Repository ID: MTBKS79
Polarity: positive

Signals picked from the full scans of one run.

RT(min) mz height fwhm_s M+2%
41.84 702.475 1.1e4 28 -
41.84 810.939 1.1e4 62 -
41.84 724.477 9.2e3 18 -
41.87 1101.616 1.4e4 29 -
41.87 189.019 1.3e4 22 -
41.87 725.474 9.0e3 27 -
41.90 778.499 4.9e4 136 -
41.90 671.464 4.0e4 360 -
41.93 1119.768 1.5e4 13 -
41.93 405.196 1.1e4 45 -
41.93 673.480 9.4e3 20 -
41.96 833.501 2.0e4 26 -
41.96 189.018 1.7e4 9 -
41.96 389.112 1.0e4 39 -
41.99 779.527 3.8e4 17 -
41.99 685.466 1.6e4 26 -
41.99 561.842 1.2e4 138 -
41.99 811.903 1.1e4 41 -
42.02 338.342 5.9e4 28 -
42.02 608.267 1.2e4 33 -
42.05 266.232 3.0e4 11 -
42.05 726.524 8.9e3 15 -
42.09 541.281 3.5e4 22 -
42.09 309.997 2.3e4 23 -
42.09 1102.619 1.2e4 52 -
42.09 353.724 1.1e4 45 -
42.09 559.866 1.1e4 15 -
42.12 810.437 1.6e4 86 -
42.12 778.574 1.2e4 100 -
42.12 605.381 1.1e4 30 -
42.15 376.021 1.8e4 17 -
42.15 632.400 1.8e4 95 -
42.15 688.491 1.3e4 42 -
42.15 779.562 1.3e4 86 -
42.15 189.018 1.3e4 26 -
42.15 1219.777 1.2e4 9 -
42.15 1316.741 1.2e4 50 -
42.15 1120.656 1.1e4 45 -
42.18 188.019 2.5e4 28 -
42.18 389.271 1.1e4 96 -
42.21 253.086 2.0e4 19 -
42.21 117.590 9.2e3 38 -
42.21 725.439 8.9e3 19 -
42.24 745.502 3.0e4 172 -
42.24 740.522 1.3e4 52 -
42.28 338.341 3.8e4 13 -
42.28 382.029 3.0e4 34 -
42.28 641.271 1.3e4 76 -
42.28 1102.638 1.1e4 32 -
42.28 304.646 1.0e4 27 -
42.28 378.049 8.8e3 45 -
42.31 480.308 3.7e4 13 -
42.31 308.000 2.8e4 28 -
42.31 304.641 2.0e4 102 -
42.31 1293.757 1.2e4 21 -
42.31 189.020 8.7e3 17 -
42.34 235.036 3.0e4 8 -
42.37 249.206 1.6e4 38 -
42.37 782.570 1.1e4 31 -
42.37 1101.635 1.1e4 11 -
42.40 380.039 2.1e4 32 -
42.40 762.529 1.1e4 9 -
42.47 309.997 1.9e4 19 -
42.47 376.021 1.2e4 17 -
42.50 631.397 4.0e4 103 -
42.50 266.232 3.2e4 34 -
42.50 575.503 1.4e4 34 -
42.53 583.414 4.8e4 11 -
42.53 338.341 3.2e4 8 -
42.53 223.499 8.9e3 23 -
42.56 308.000 2.6e4 17 -
42.59 711.463 1.8e4 164 -
42.59 1101.615 1.6e4 29 -
42.59 711.513 1.2e4 10 -
42.59 710.514 9.5e3 23 -
42.63 1139.584 8.8e3 13 -
42.66 729.446 1.2e4 15 -
42.66 342.741 1.1e4 19 -
42.66 1146.755 1.1e4 27 -
42.66 853.564 9.1e3 10 -
42.69 188.019 2.8e4 50 -
42.69 932.631 1.6e4 99 -
42.69 235.185 1.2e4 21 -
42.72 726.325 9.4e3 80 -
42.75 700.499 1.1e4 59 -
42.75 728.511 1.0e4 10 -
42.79 266.232 3.4e4 21 -
42.79 1119.768 1.3e4 46 -
42.79 189.020 9.4e3 19 -
42.85 327.271 1.6e4 69 -
42.88 541.281 3.2e4 57 -
42.88 836.538 2.8e4 231 -
42.88 338.342 2.1e4 29 -
42.88 731.461 1.6e4 33 -
42.88 684.468 1.1e4 15 -
42.88 575.503 1.1e4 13 -
42.88 223.496 9.0e3 48 -
42.91 522.355 4.5e4 15 -
42.91 621.271 3.6e4 57 -
42.91 309.997 2.6e4 46 -
